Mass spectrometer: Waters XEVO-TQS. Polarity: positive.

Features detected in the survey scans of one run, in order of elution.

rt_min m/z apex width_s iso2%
1.69 355.551 6.6e6 28 -
1.69 279.995 6.6e6 28 -
1.72 372.187 1.7e7 14 -
1.72 371.998 1.5e7 14 -
1.72 372.124 1.4e7 16 -
1.72 371.935 1.4e7 16 -
1.72 371.746 1.4e7 12 -
1.72 371.872 1.4e7 12 -
1.72 372.313 1.4e7 14 -
1.72 371.809 1.4e7 14 -
1.72 372.250 1.3e7 14 -
1.72 372.061 1.3e7 16 -
1.72 371.683 1.3e7 14 -
1.72 372.376 1.2e7 14 -
1.72 371.620 1.2e7 18 -
1.72 399.345 9.9e6 76 -
1.72 371.557 9.6e6 26 -
1.72 280.625 8.9e6 94 -
1.72 356.181 6.8e6 50 -
1.72 414.531 6.6e6 62 -
1.79 462.230 9.7e6 96 -
1.82 278.798 2.2e7 100 -
1.82 114.433 6.7e6 42 -
1.82 267.706 5.5e6 14 -
1.86 278.609 2.0e7 96 -
1.86 278.546 1.8e7 98 -
1.86 355.488 8.4e6 78 -
1.86 278.420 6.7e6 24 -
1.89 279.176 2.4e7 98 -
1.89 279.239 2.3e7 98 -
1.89 278.735 2.3e7 94 -
1.89 278.924 2.2e7 100 -
1.89 279.302 1.9e7 100 -
1.89 279.365 1.5e7 96 -
1.89 468.342 1.4e7 10 -
1.89 468.468 1.3e7 12 -
1.89 468.279 1.3e7 12 -
1.89 468.216 1.3e7 12 -
1.89 467.964 1.2e7 14 -
1.89 468.153 1.2e7 10 -
1.89 468.027 1.2e7 12 -
1.89 468.090 1.1e7 12 -
1.89 467.901 1.1e7 12 -
1.89 467.838 1.0e7 8 -
1.89 113.046 5.5e6 14 -
1.92 279.050 2.5e7 100 -
1.92 278.861 2.5e7 98 -
1.92 279.113 2.5e7 100 -
1.92 278.987 2.3e7 102 -
1.92 278.672 2.2e7 96 -
1.92 278.483 1.5e7 88 -
1.92 113.550 1.2e7 128 -
1.92 468.405 1.1e7 10 -
1.92 467.775 9.3e6 8 -
1.92 370.674 6.5e6 50 -
1.96 238.907 6.1e6 14 -
1.99 363.302 5.4e6 18 -
2.06 268.526 7.0e6 52 -
2.06 399.471 6.4e6 16 -
2.09 282.957 6.4e6 12 -
2.12 306.273 6.9e6 12 -
2.16 462.356 8.5e6 72 -
2.16 370.801 6.7e6 12 -
2.19 194.980 1.9e7 12 -
2.19 195.106 1.8e7 14 -
2.19 120.736 1.8e7 16 -
2.19 195.169 1.6e7 14 -
2.19 195.043 1.6e7 14 -
2.19 195.295 1.6e7 12 -
2.19 195.232 1.5e7 18 -
2.19 194.728 1.5e7 12 -
2.19 194.917 1.5e7 20 -
2.19 194.854 1.5e7 14 -
2.19 195.358 1.4e7 10 -
2.19 194.791 1.4e7 16 -
2.19 194.665 1.3e7 12 -
2.19 462.104 1.0e7 102 -
2.19 428.834 6.9e6 86 -
2.22 120.988 2.0e7 16 -
2.22 120.925 2.0e7 16 -
2.22 120.862 1.9e7 16 -
2.22 416.295 1.4e7 12 -
2.22 416.169 1.4e7 10 -
2.22 416.043 1.4e7 12 -
2.22 415.791 1.4e7 8 -
2.22 415.728 1.4e7 8 -
2.22 415.854 1.4e7 12 -
2.22 415.917 1.4e7 10 -
2.22 416.106 1.3e7 14 -
2.22 416.232 1.3e7 10 -
2.22 416.358 1.3e7 8 -
2.22 120.547 1.3e7 14 -
2.22 415.980 1.2e7 10 -
2.22 415.602 1.1e7 8 -
2.22 415.665 1.1e7 8 -
2.22 120.484 8.0e6 10 -
2.22 370.864 6.8e6 74 -
2.22 414.468 6.2e6 8 -
2.26 121.177 2.2e7 16 -
2.26 121.051 2.1e7 16 -
